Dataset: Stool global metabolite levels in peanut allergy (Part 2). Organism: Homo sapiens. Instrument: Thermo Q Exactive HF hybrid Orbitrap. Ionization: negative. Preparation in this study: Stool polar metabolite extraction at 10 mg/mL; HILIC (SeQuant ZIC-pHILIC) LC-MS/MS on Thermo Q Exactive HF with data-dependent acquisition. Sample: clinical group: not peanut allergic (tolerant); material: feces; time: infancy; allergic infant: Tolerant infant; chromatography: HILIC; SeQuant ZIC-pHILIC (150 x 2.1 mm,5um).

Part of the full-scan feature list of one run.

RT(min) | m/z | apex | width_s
2.81 | 537.325 | 2.4e5 | 10
2.81 | 499.309 | 2.4e5 | 14
2.81 | 295.617 | 2.4e5 | 16
2.81 | 331.191 | 2.3e5 | 14
2.81 | 279.151 | 2.1e5 | 20
2.81 | 429.373 | 1.9e5 | 9
2.81 | 403.179 | 1.9e5 | 9
2.81 | 276.156 | 1.9e5 | 10
2.81 | 294.104 | 1.8e5 | 12
2.81 | 387.208 | 1.8e5 | 7
2.81 | 495.278 | 1.7e5 | 19
2.81 | 309.153 | 1.7e5 | 10
2.81 | 373.168 | 1.5e5 | 8
2.81 | 325.238 | 1.5e5 | 9
2.81 | 294.122 | 1.5e5 | 5
2.81 | 421.190 | 1.5e5 | 12
2.81 | 339.180 | 1.4e5 | 10
2.81 | 557.315 | 1.4e5 | 12
2.81 | 321.200 | 1.4e5 | 22
2.81 | 330.205 | 1.3e5 | 10
2.81 | 509.348 | 1.2e5 | 17
2.81 | 366.202 | 1.2e5 | 12
2.81 | 300.122 | 1.2e5 | 17
2.81 | 536.503 | 1.2e5 | 7
2.81 | 365.696 | 1.2e5 | 8
2.81 | 319.228 | 1.1e5 | 9
2.81 | 361.192 | 1.1e5 | 12
2.84 | 373.192 | 2.5e5 | 16
2.84 | 309.127 | 2.2e5 | 12
2.84 | 314.119 | 2.2e5 | 14
2.84 | 541.320 | 2.0e5 | 14
2.84 | 295.264 | 1.8e5 | 14
2.84 | 399.221 | 1.7e5 | 12
2.84 | 440.211 | 1.7e5 | 5
2.84 | 308.119 | 1.5e5 | 14
2.84 | 283.177 | 1.5e5 | 14
2.84 | 325.140 | 1.4e5 | 14
2.84 | 321.241 | 1.4e5 | 16
2.84 | 310.135 | 1.4e5 | 14
2.84 | 555.299 | 1.4e5 | 16
2.84 | 342.711 | 1.4e5 | 7
2.84 | 280.133 | 1.3e5 | 14
2.84 | 351.254 | 1.3e5 | 9
2.84 | 282.371 | 1.3e5 | 12
2.84 | 295.609 | 1.1e5 | 19
2.84 | 341.703 | 1.1e5 | 27
2.84 | 329.269 | 7.9e4 | 16
2.84 | 312.701 | 7.5e4 | 14
2.84 | 364.187 | 7.1e4 | 10
2.84 | 297.117 | 6.9e4 | 14
2.84 | 485.257 | 6.4e4 | 12
2.84 | 268.159 | 6.0e4 | 12
2.87 | 317.143 | 2.7e5 | 14
2.87 | 324.290 | 2.7e5 | 12
2.87 | 307.264 | 2.7e5 | 12
2.87 | 297.678 | 2.6e5 | 14
2.87 | 327.180 | 2.3e5 | 14
2.87 | 444.242 | 2.3e5 | 11
2.87 | 269.646 | 2.2e5 | 12
2.87 | 357.228 | 2.1e5 | 16
2.87 | 367.158 | 2.1e5 | 12
2.87 | 254.268 | 2.0e5 | 16
2.87 | 326.680 | 2.0e5 | 20
2.87 | 374.200 | 2.0e5 | 9
2.87 | 305.169 | 2.0e5 | 14
2.87 | 288.113 | 1.9e5 | 7
2.87 | 256.203 | 1.6e5 | 12
2.87 | 309.135 | 1.5e5 | 11
2.87 | 300.167 | 1.1e5 | 12
2.87 | 507.331 | 7.5e4 | 16
2.87 | 96.234 | 6.3e4 | 12
2.87 | 296.670 | 5.7e4 | 12
2.90 | 283.662 | 2.8e5 | 16
2.90 | 328.249 | 2.6e5 | 11
2.90 | 426.195 | 2.6e5 | 12
2.90 | 355.212 | 2.1e5 | 19
2.90 | 337.164 | 1.9e5 | 11
2.90 | 303.109 | 1.9e5 | 25
2.90 | 399.274 | 1.8e5 | 16
2.90 | 295.137 | 1.6e5 | 11
2.90 | 327.199 | 1.5e5 | 5
2.90 | 403.234 | 1.5e5 | 12
2.90 | 248.080 | 8.4e4 | 9
2.90 | 555.335 | 7.9e4 | 25
2.90 | 318.133 | 6.2e4 | 12
2.92 | 296.231 | 2.6e5 | 12
2.92 | 329.703 | 2.6e5 | 13
2.92 | 293.176 | 2.4e5 | 10
2.92 | 378.101 | 2.4e5 | 14
2.92 | 353.269 | 2.4e5 | 16
2.92 | 284.669 | 2.3e5 | 12
2.92 | 270.654 | 2.2e5 | 12
2.92 | 279.319 | 2.1e5 | 17
2.92 | 308.634 | 2.0e5 | 5
2.92 | 100.985 | 2.0e5 | 21
2.92 | 317.124 | 2.0e5 | 15
2.92 | 360.185 | 2.0e5 | 17
2.92 | 614.373 | 1.7e5 | 11
2.92 | 586.342 | 1.7e5 | 17
2.92 | 334.207 | 1.7e5 | 10
2.92 | 214.112 | 1.7e5 | 14
2.92 | 640.389 | 1.7e5 | 19
2.92 | 259.580 | 1.7e5 | 17
2.92 | 324.132 | 1.6e5 | 19
2.92 | 79.954 | 1.2e5 | 16
2.92 | 351.218 | 8.7e4 | 20
2.92 | 588.357 | 8.6e4 | 12
2.92 | 239.201 | 7.5e4 | 11
2.96 | 318.682 | 2.8e5 | 21
2.96 | 304.667 | 2.8e5 | 19
2.96 | 245.176 | 2.4e5 | 10
2.96 | 253.181 | 2.4e5 | 17
2.96 | 333.706 | 2.3e5 | 17
2.96 | 529.284 | 2.2e5 | 15
2.96 | 337.238 | 2.2e5 | 15
2.96 | 285.144 | 2.1e5 | 15
2.96 | 335.223 | 2.1e5 | 12
2.96 | 257.646 | 2.0e5 | 10
2.96 | 301.673 | 2.0e5 | 20
2.96 | 612.357 | 1.9e5 | 12
2.96 | 248.125 | 1.7e5 | 17
2.96 | 271.662 | 1.7e5 | 13
2.96 | 333.207 | 1.7e5 | 15
2.96 | 283.146 | 1.6e5 | 27
2.96 | 284.633 | 1.5e5 | 19
2.96 | 284.154 | 1.5e5 | 21
2.96 | 338.171 | 1.5e5 | 13
2.96 | 268.141 | 1.4e5 | 9
2.96 | 352.188 | 1.3e5 | 16
2.96 | 227.141 | 1.1e5 | 15
2.96 | 412.179 | 7.0e4 | 12
2.99 | 336.159 | 2.7e5 | 13
2.99 | 249.115 | 2.7e5 | 19
2.99 | 336.693 | 2.5e5 | 10
2.99 | 292.132 | 2.4e5 | 18
2.99 | 271.155 | 2.4e5 | 13
2.99 | 240.155 | 2.4e5 | 12
2.99 | 415.216 | 2.3e5 | 12
2.99 | 471.202 | 2.3e5 | 15
2.99 | 264.138 | 2.2e5 | 38
2.99 | 197.154 | 2.2e5 | 10
2.99 | 287.223 | 2.2e5 | 15
2.99 | 261.160 | 2.2e5 | 16
2.99 | 275.149 | 2.0e5 | 18
2.99 | 266.189 | 2.0e5 | 10
2.99 | 246.128 | 1.9e5 | 20
2.99 | 144.975 | 1.8e5 | 18
2.99 | 442.190 | 1.7e5 | 15
2.99 | 285.171 | 1.6e5 | 17
2.99 | 511.273 | 1.6e5 | 12
2.99 | 346.169 | 1.5e5 | 15
2.99 | 270.138 | 1.4e5 | 27
2.99 | 185.154 | 1.3e5 | 12
2.99 | 381.191 | 6.5e4 | 12
2.99 | 121.791 | 6.0e4 | 16
3.01 | 283.191 | 2.3e5 | 16
3.01 | 473.217 | 2.3e5 | 13
3.01 | 525.343 | 2.1e5 | 13
3.01 | 243.124 | 2.1e5 | 13
3.01 | 299.657 | 2.1e5 | 20
3.01 | 307.191 | 2.0e5 | 12
3.01 | 252.173 | 1.9e5 | 18
3.01 | 229.144 | 1.9e5 | 11
3.01 | 282.184 | 1.9e5 | 16
3.01 | 290.651 | 1.8e5 | 24
3.01 | 446.258 | 1.8e5 | 22
3.01 | 385.259 | 1.8e5 | 17
3.01 | 335.685 | 1.8e5 | 18
3.01 | 175.088 | 1.7e5 | 11
3.01 | 273.135 | 1.6e5 | 13
3.01 | 256.638 | 1.5e5 | 17
3.01 | 658.399 | 1.4e5 | 13
3.01 | 251.165 | 1.4e5 | 15
3.01 | 96.232 | 1.3e5 | 15
3.01 | 302.218 | 1.3e5 | 14
3.01 | 77.948 | 1.3e5 | 17
3.01 | 278.136 | 1.2e5 | 15
3.01 | 280.684 | 1.2e5 | 11
3.01 | 278.127 | 1.2e5 | 12
3.01 | 269.140 | 1.1e5 | 20
3.04 | 224.096 | 2.5e5 | 13
3.04 | 187.134 | 2.3e5 | 15
3.04 | 276.184 | 1.9e5 | 15
3.04 | 228.118 | 1.8e5 | 13
3.04 | 418.226 | 1.8e5 | 19
3.04 | 455.247 | 1.7e5 | 15
3.04 | 277.644 | 1.7e5 | 21
3.04 | 344.157 | 1.3e5 | 8
3.04 | 282.138 | 1.2e5 | 20
3.04 | 477.321 | 1.2e5 | 23
3.04 | 305.176 | 1.2e5 | 20
3.04 | 73.028 | 1.1e5 | 31
3.04 | 265.181 | 1.1e5 | 17
3.04 | 253.162 | 1.0e5 | 10
3.04 | 584.326 | 9.5e4 | 13
3.04 | 255.630 | 9.4e4 | 15
3.04 | 242.622 | 8.8e4 | 27
3.04 | 553.375 | 8.4e4 | 19
3.06 | 169.123 | 2.3e5 | 15
3.06 | 265.644 | 2.2e5 | 19
3.06 | 275.194 | 2.2e5 | 17
3.06 | 589.303 | 2.0e5 | 11
3.06 | 248.152 | 1.9e5 | 21
3.06 | 237.149 | 1.9e5 | 11
3.06 | 285.207 | 1.9e5 | 13
3.06 | 276.138 | 1.5e5 | 16
3.06 | 356.175 | 1.4e5 | 11
3.06 | 451.216 | 1.3e5 | 11
3.06 | 343.194 | 1.3e5 | 11
3.06 | 385.166 | 1.2e5 | 12
3.06 | 425.291 | 1.1e5 | 19
3.06 | 479.338 | 1.1e5 | 20
3.06 | 287.151 | 1.1e5 | 11
3.06 | 247.145 | 1.0e5 | 23
3.06 | 323.186 | 9.7e4 | 11
3.06 | 316.189 | 9.1e4 | 27
3.06 | 203.136 | 8.9e4 | 8
3.06 | 523.327 | 8.2e4 | 20
3.06 | 291.189 | 7.6e4 | 14
3.10 | 215.128 | 2.8e5 | 11
3.10 | 300.664 | 2.8e5 | 18
3.10 | 556.330 | 2.4e5 | 17
3.10 | 197.118 | 2.4e5 | 17
3.10 | 335.186 | 2.3e5 | 13
3.10 | 262.186 | 2.2e5 | 15
3.10 | 373.274 | 2.0e5 | 15
3.10 | 226.157 | 1.9e5 | 16
3.10 | 368.190 | 1.9e5 | 11
3.10 | 259.155 | 1.7e5 | 15
3.10 | 277.173 | 1.6e5 | 33
3.10 | 312.665 | 1.6e5 | 20
3.10 | 245.139 | 1.5e5 | 11
3.10 | 167.107 | 1.4e5 | 11
3.10 | 523.364 | 1.3e5 | 21
3.10 | 247.117 | 1.2e5 | 23
3.10 | 243.631 | 1.0e5 | 9
3.10 | 353.233 | 9.2e4 | 23
3.10 | 260.152 | 9.2e4 | 16
3.10 | 376.225 | 8.2e4 | 10
3.10 | 273.178 | 8.1e4 | 15
3.10 | 359.190 | 7.9e4 | 10
3.10 | 169.087 | 7.4e4 | 16
3.10 | 545.279 | 7.3e4 | 13
3.10 | 235.170 | 6.6e4 | 28
3.12 | 241.615 | 2.1e5 | 13
3.12 | 274.186 | 2.0e5 | 24
3.12 | 253.562 | 1.5e5 | 13
3.12 | 281.176 | 1.3e5 | 13
3.12 | 329.198 | 1.3e5 | 11
3.12 | 259.191 | 9.6e4 | 16
3.12 | 427.216 | 9.0e4 | 13
3.12 | 418.213 | 7.4e4 | 13
3.12 | 283.129 | 6.1e4 | 19
3.14 | 261.134 | 2.1e5 | 13
3.14 | 237.080 | 2.1e5 | 24
3.14 | 232.077 | 1.8e5 | 17
3.14 | 169.123 | 1.5e5 | 7
3.14 | 587.287 | 1.3e5 | 16
3.14 | 155.107 | 1.2e5 | 12
3.14 | 188.101 | 1.1e5 | 11
3.14 | 235.163 | 8.1e4 | 19
3.14 | 278.181 | 7.5e4 | 22
3.17 | 305.118 | 2.0e5 | 19
3.17 | 100.985 | 1.4e5 | 12
3.17 | 283.155 | 1.3e5 | 17
3.17 | 261.115 | 1.2e5 | 18
3.17 | 165.040 | 1.1e5 | 14
3.17 | 162.023 | 6.0e4 | 8
3.17 | 96.969 | 4.8e4 | 18
3.20 | 173.025 | 1.8e5 | 9
3.20 | 212.123 | 9.6e4 | 33
3.20 | 125.096 | 6.4e4 | 6
3.20 | 187.043 | 5.4e4 | 8
3.23 | 245.936 | 1.6e5 | 12
3.23 | 188.086 | 1.6e5 | 16
3.23 | 228.073 | 1.3e5 | 15
3.23 | 214.102 | 8.7e4 | 11
3.25 | 253.570 | 2.2e5 | 11
3.25 | 333.007 | 2.1e5 | 14
3.25 | 245.067 | 2.0e5 | 12
3.25 | 342.239 | 1.6e5 | 17
3.25 | 452.278 | 1.5e5 | 20
3.25 | 571.208 | 1.4e5 | 15
3.25 | 373.169 | 9.0e4 | 14
3.25 | 387.254 | 8.8e4 | 14
3.25 | 372.276 | 8.8e4 | 9
3.25 | 438.262 | 8.5e4 | 16
3.25 | 284.199 | 8.3e4 | 11
3.25 | 220.178 | 7.7e4 | 16
3.25 | 435.347 | 6.7e4 | 11
3.25 | 238.659 | 6.2e4 | 12
3.25 | 445.246 | 6.1e4 | 13
3.28 | 287.612 | 2.4e5 | 24
3.28 | 262.123 | 2.2e5 | 33
3.28 | 232.101 | 1.9e5 | 11
3.28 | 232.094 | 1.8e5 | 18
3.28 | 361.205 | 1.5e5 | 24
3.28 | 208.098 | 1.1e5 | 16
3.28 | 213.150 | 9.5e4 | 7
3.28 | 144.975 | 8.0e4 | 16
3.28 | 362.208 | 6.6e4 | 10
3.28 | 498.352 | 6.1e4 | 9
3.30 | 244.065 | 1.9e5 | 13
3.30 | 422.196 | 1.9e5 | 26
3.30 | 211.145 | 1.7e5 | 16
3.30 | 287.657 | 7.9e4 | 14
3.30 | 297.182 | 7.8e4 | 11
3.30 | 257.166 | 4.7e4 | 8
3.33 | 274.604 | 2.2e5 | 23
3.33 | 101.060 | 1.9e5 | 14
3.33 | 391.423 | 1.6e5 | 15
3.33 | 248.093 | 1.5e5 | 11
3.33 | 283.082 | 1.3e5 | 14
3.33 | 214.555 | 9.9e4 | 9
3.33 | 187.052 | 9.4e4 | 7
3.33 | 216.109 | 8.1e4 | 15
3.33 | 205.133 | 8.0e4 | 20
3.33 | 605.405 | 6.0e4 | 13
3.33 | 494.321 | 6.0e4 | 24
3.33 | 205.604 | 5.9e4 | 16
3.33 | 383.207 | 5.8e4 | 18
3.36 | 765.441 | 1.9e5 | 22
3.36 | 248.672 | 1.9e5 | 28
3.36 | 200.129 | 1.8e5 | 10
3.36 | 246.562 | 1.1e5 | 9
3.36 | 214.108 | 1.1e5 | 20
3.36 | 288.620 | 1.0e5 | 16
3.36 | 257.082 | 8.2e4 | 10
3.36 | 909.482 | 8.1e4 | 18
3.36 | 261.613 | 5.3e4 | 7
3.38 | 222.080 | 2.5e5 | 10
3.38 | 449.327 | 2.2e5 | 20
3.38 | 939.493 | 2.2e5 | 13
3.38 | 270.184 | 2.1e5 | 33
3.38 | 254.062 | 2.1e5 | 9
3.38 | 277.155 | 1.9e5 | 13
3.38 | 328.224 | 1.9e5 | 10
3.38 | 269.677 | 1.5e5 | 35
3.38 | 497.348 | 1.5e5 | 24
3.38 | 422.698 | 1.3e5 | 20
3.38 | 407.174 | 9.7e4 | 24
3.38 | 496.335 | 8.1e4 | 20
3.38 | 250.620 | 7.4e4 | 10
3.38 | 343.122 | 6.1e4 | 10
3.41 | 391.428 | 2.4e5 | 10
3.41 | 379.212 | 2.0e5 | 10
3.41 | 268.567 | 1.9e5 | 12
3.41 | 247.073 | 1.8e5 | 12
3.41 | 224.061 | 1.6e5 | 13
3.41 | 159.102 | 1.6e5 | 9
3.41 | 238.109 | 1.6e5 | 10
3.41 | 194.988 | 1.4e5 | 7
3.41 | 237.113 | 1.1e5 | 11
3.41 | 492.246 | 1.1e5 | 12
3.41 | 234.677 | 1.0e5 | 7
3.41 | 251.628 | 1.0e5 | 9
3.41 | 521.348 | 9.8e4 | 33
3.41 | 239.096 | 9.0e4 | 7
3.41 | 537.343 | 8.9e4 | 40
3.41 | 491.301 | 8.8e4 | 21
3.41 | 204.126 | 8.0e4 | 19
3.41 | 267.135 | 6.6e4 | 15
3.44 | 305.124 | 2.8e5 | 10
3.44 | 323.110 | 2.3e5 | 7
3.44 | 283.166 | 2.2e5 | 8
3.44 | 243.120 | 2.1e5 | 7
3.44 | 267.160 | 2.1e5 | 8
3.44 | 209.085 | 1.9e5 | 7
3.44 | 240.075 | 1.8e5 | 22
3.44 | 223.134 | 1.4e5 | 18
3.44 | 310.129 | 1.4e5 | 8
3.44 | 369.228 | 1.4e5 | 34
3.44 | 229.081 | 1.4e5 | 8
3.44 | 183.102 | 1.3e5 | 20
3.44 | 341.117 | 1.3e5 | 7
3.44 | 435.311 | 1.2e5 | 10
3.44 | 79.955 | 1.1e5 | 18
3.44 | 766.445 | 9.3e4 | 16
3.44 | 249.612 | 7.6e4 | 10
3.44 | 79.955 | 7.4e4 | 44
3.47 | 470.251 | 2.8e5 | 17
3.47 | 481.316 | 2.4e5 | 11
3.47 | 208.627 | 2.4e5 | 9
3.47 | 211.024 | 2.3e5 | 5
3.47 | 418.263 | 2.3e5 | 9
3.47 | 467.300 | 2.2e5 | 20
3.47 | 200.105 | 2.1e5 | 13
3.47 | 493.317 | 2.1e5 | 24
3.47 | 195.091 | 2.0e5 | 9
3.47 | 207.066 | 1.9e5 | 11
3.47 | 224.142 | 1.9e5 | 36
3.47 | 385.223 | 1.8e5 | 18
3.47 | 594.278 | 1.7e5 | 7
3.47 | 539.359 | 1.7e5 | 10
3.47 | 514.284 | 1.7e5 | 9
3.47 | 339.181 | 1.5e5 | 14
3.47 | 401.218 | 1.4e5 | 17
3.47 | 382.223 | 1.3e5 | 8
3.47 | 463.306 | 1.2e5 | 22
3.47 | 367.213 | 1.2e5 | 14
